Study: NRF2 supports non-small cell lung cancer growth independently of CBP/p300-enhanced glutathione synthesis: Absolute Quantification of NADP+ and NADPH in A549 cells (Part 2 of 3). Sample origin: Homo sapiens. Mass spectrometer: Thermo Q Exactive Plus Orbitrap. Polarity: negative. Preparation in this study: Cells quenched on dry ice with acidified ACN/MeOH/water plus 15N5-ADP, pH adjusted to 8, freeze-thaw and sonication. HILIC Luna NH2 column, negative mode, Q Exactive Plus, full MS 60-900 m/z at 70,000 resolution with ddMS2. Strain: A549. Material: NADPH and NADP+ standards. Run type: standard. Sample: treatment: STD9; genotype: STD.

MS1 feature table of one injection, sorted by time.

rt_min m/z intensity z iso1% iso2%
6.07 172.966 7.1e4 - - -
6.08 141.023 2.8e5 - - -
6.08 217.027 3.0e4 - - -
6.09 308.984 2.6e4 - - -
6.10 76.970 3.0e5 - - -
6.10 299.013 3.0e4 - - -
6.11 542.990 2.8e4 - - -
6.13 61.988 9.7e5 - - -
6.13 76.970 3.2e5 - - -
6.14 94.981 1.1e6 - - -
6.14 521.008 1.4e5 - - -
6.15 157.036 3.1e4 - - -
6.16 94.981 1.2e6 - - -
6.16 132.982 4.4e5 - - -
6.16 216.980 3.3e4 - - -
6.18 172.966 8.5e4 - - -
6.19 73.030 4.4e5 - - -
6.19 141.013 2.9e5 - - -
6.19 99.007 2.4e5 - - -
6.20 156.944 1.1e6 - - -
6.21 154.958 2.8e4 - - -
6.22 61.988 1.0e6 - - -
6.23 132.982 4.2e5 - - -
6.23 143.021 3.1e5 - - -
6.23 61.021 7.0e4 - - -
6.23 232.967 2.6e4 - - -
6.24 76.970 3.1e5 - - -
6.25 172.965 8.1e4 - - -
6.25 155.952 3.3e4 - - -
6.26 175.043 9.0e5 - - -
6.28 173.962 3.5e4 - - -
6.28 156.944 1.1e6 - - -
6.28 175.043 9.9e5 - - -
6.28 419.089 4.8e5 1 23 5
6.28 73.030 4.1e5 - - -
6.28 217.027 4.0e4 - - -
6.29 94.981 1.1e6 - - -
6.29 76.970 3.2e5 - - -
6.29 216.983 4.2e4 - - -
6.30 61.988 9.8e5 - - -
6.31 217.034 2.6e4 - - -
6.31 76.970 2.9e5 - - -
6.32 156.944 1.1e6 - - -
6.32 60.020 3.9e4 - - -
6.32 142.020 1.5e6 - - -
6.32 143.021 2.9e5 - - -
6.34 141.012 3.0e5 - - -
6.35 73.030 3.9e5 - - -
6.37 172.966 6.4e4 - - -
6.37 447.083 2.7e4 - - -
6.38 94.981 1.1e6 - - -
6.38 61.988 9.8e5 - - -
6.38 73.030 4.1e5 - - -
6.38 76.970 3.3e5 - - -
6.38 141.013 3.1e5 - - -
6.38 156.944 1.1e6 - - -
6.38 141.012 2.8e5 - - -
6.39 172.951 7.9e4 - - -
6.40 76.970 3.2e5 - - -
6.41 99.007 2.1e5 - - -
6.41 414.876 3.4e4 - - -
6.42 156.944 1.2e6 - - -
6.42 217.023 4.0e4 - - -
6.42 141.028 3.6e4 - - -
6.42 94.981 1.1e6 - - -
6.42 175.043 1.0e6 - - -
6.42 172.966 6.6e4 - - -
6.42 173.962 3.7e4 - - -
6.43 73.030 4.1e5 - - -
6.44 172.951 7.9e4 - - -
6.45 132.982 4.7e5 - - -
6.45 143.021 3.2e5 - - -
6.45 76.970 3.2e5 - - -
6.45 217.026 3.1e4 - - -
6.46 132.982 4.2e5 - - -
6.47 209.041 5.5e4 - - -
6.47 172.966 6.2e4 - - -
6.47 216.983 4.0e4 - - -
6.48 142.020 1.5e6 - - -
6.50 132.982 4.3e5 1 2 -
6.50 73.030 4.1e5 - - -
6.51 172.966 7.0e4 - - -
6.51 76.970 3.1e5 - - -
6.52 143.021 3.1e5 - - -
6.52 141.012 3.0e5 1 10 -
6.53 156.944 1.0e6 - - -
6.53 172.952 7.2e4 - - -
6.54 172.966 6.3e4 - - -
6.55 155.002 3.8e5 - - -
6.56 141.013 2.6e5 - - -
6.56 216.982 3.9e4 - - -
6.57 141.012 3.0e5 - - -
6.58 73.030 4.2e5 - - -
6.58 156.944 1.1e6 - - -
6.58 61.988 1.0e6 - - -
6.58 175.043 9.3e5 - - -
6.58 90.972 7.0e4 - - -
6.59 76.970 3.1e5 - - -
6.59 216.980 2.6e4 - - -
6.59 172.966 7.0e4 - - -
